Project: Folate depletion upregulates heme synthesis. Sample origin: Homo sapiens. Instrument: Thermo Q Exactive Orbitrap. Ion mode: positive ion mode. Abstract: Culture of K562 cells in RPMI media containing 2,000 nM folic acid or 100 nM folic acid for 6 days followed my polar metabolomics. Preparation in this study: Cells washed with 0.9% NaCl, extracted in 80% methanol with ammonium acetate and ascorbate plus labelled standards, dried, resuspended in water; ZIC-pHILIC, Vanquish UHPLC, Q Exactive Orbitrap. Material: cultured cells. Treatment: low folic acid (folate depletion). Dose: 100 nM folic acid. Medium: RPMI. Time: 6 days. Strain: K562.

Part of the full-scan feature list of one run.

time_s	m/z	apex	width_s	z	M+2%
1141	811.803	2.9e5	13	-	-
1141	793.766	2.7e5	21	-	-
1141	447.348	2.7e5	19	-	-
1141	700.767	2.6e5	13	-	-
1141	897.757	2.5e5	15	-	-
1141	817.721	2.4e5	17	-	-
1141	886.766	2.2e5	17	-	-
1141	910.720	2.1e5	21	-	-
1141	677.313	2.0e5	9	-	-
1141	674.838	2.0e5	17	-	-
1141	864.785	1.8e5	11	-	-
1141	939.749	1.8e5	9	-	-
1141	308.886	1.8e5	34	-	-
1141	500.330	1.7e5	9	-	-
1141	590.857	1.7e5	13	-	-
1141	526.832	1.6e5	15	-	-
1141	822.741	1.6e5	9	-	-
1141	540.349	1.4e5	11	-	-
1141	694.847	1.4e5	19	-	-
1141	235.014	1.2e5	17	-	-
1141	70.754	1.1e5	17	-	-
1141	853.793	1.0e5	13	-	-
1143	393.864	1.3e6	21	-	-
1143	581.839	1.3e6	15	1	-
1143	665.820	8.6e5	13	-	-
1143	605.793	7.3e5	24	-	-
1143	791.793	4.6e5	19	-	-
1143	413.874	4.4e5	21	-	-
1143	274.898	4.4e5	24	-	-
1143	559.856	4.1e5	13	-	-
1143	800.811	3.0e5	15	-	-
1143	855.766	2.9e5	17	-	-
1143	340.861	2.9e5	17	-	-
1143	773.756	2.6e5	13	-	-
1143	990.757	2.5e5	15	-	-
1143	877.748	2.4e5	13	-	-
1143	884.793	2.0e5	24	-	-
1143	374.857	1.9e5	11	-	-
1143	292.908	1.9e5	34	-	-
1143	358.918	1.8e5	15	-	-
1143	102.974	1.7e5	24	-	-
1143	795.739	1.6e5	9	-	-
1143	509.349	1.6e5	19	-	-
1143	917.767	1.6e5	19	-	-
1146	466.842	1.0e6	19	-	-
1146	360.878	7.4e5	21	-	-
1146	718.803	7.1e5	15	-	-
1146	687.802	6.6e5	15	-	-
1146	455.865	4.1e5	21	-	-
1146	531.833	4.1e5	15	-	-
1146	307.896	3.1e5	5	-	-
1146	846.748	2.6e5	6	-	-
1146	84.964	2.1e5	21	-	-
1146	170.950	2.1e5	24	-	-
1146	835.757	2.0e5	19	-	-
1146	464.857	1.9e5	15	-	-
1146	444.874	1.8e5	13	-	-
1146	394.366	1.8e5	17	-	-
1146	119.086	1.8e5	28	-	-
1146	765.741	1.7e5	15	-	-
1146	234.822	1.6e5	19	-	-
1146	659.277	1.5e5	17	-	-
1146	140.068	1.3e5	15	-	-
1148	128.937	1.9e5	13	-	-
1148	128.942	1.4e5	9	-	-
1148	708.313	1.1e5	9	-	-
1150	252.025	1.5e5	13	-	-
1150	194.115	1.0e5	17	-	-
1152	128.964	2.3e5	17	-	-
1152	572.806	1.4e5	6	-	-
1152	374.858	1.3e5	13	-	-
1152	730.295	1.2e5	9	-	-
1152	378.880	1.1e5	17	-	-
1154	202.922	2.8e5	41	-	-
1154	180.964	2.8e5	45	-	-
1154	162.954	1.9e5	37	-	-
1154	162.929	1.3e5	22	-	-
1154	261.121	1.3e5	24	-	-
1156	166.975	2.2e5	22	-	-
1163	140.972	3.2e5	50	-	-
1165	685.282	1.2e5	17	-	-
1165	729.246	1.0e5	15	-	-
1169	356.856	3.3e5	11	-	-
1169	396.849	2.9e5	11	-	-
1169	462.821	2.1e5	9	-	-
1169	568.785	2.0e5	9	-	-
1169	502.814	1.6e5	9	-	-
1172	250.892	6.1e5	11	-	-
1172	290.884	5.2e5	11	-	-
1172	184.920	3.0e5	13	-	-
1174	266.866	5.0e5	11	-	-
1174	306.858	4.1e5	9	-	-
1174	372.830	2.1e5	11	-	-
1174	494.769	1.7e5	9	-	-
1176	322.832	3.4e5	11	-	-
1176	388.804	2.0e5	9	-	-
1176	526.717	1.4e5	7	-	-
1176	444.771	1.2e5	9	-	-
1178	282.840	7.0e5	15	-	-
1178	78.956	5.4e5	24	-	-
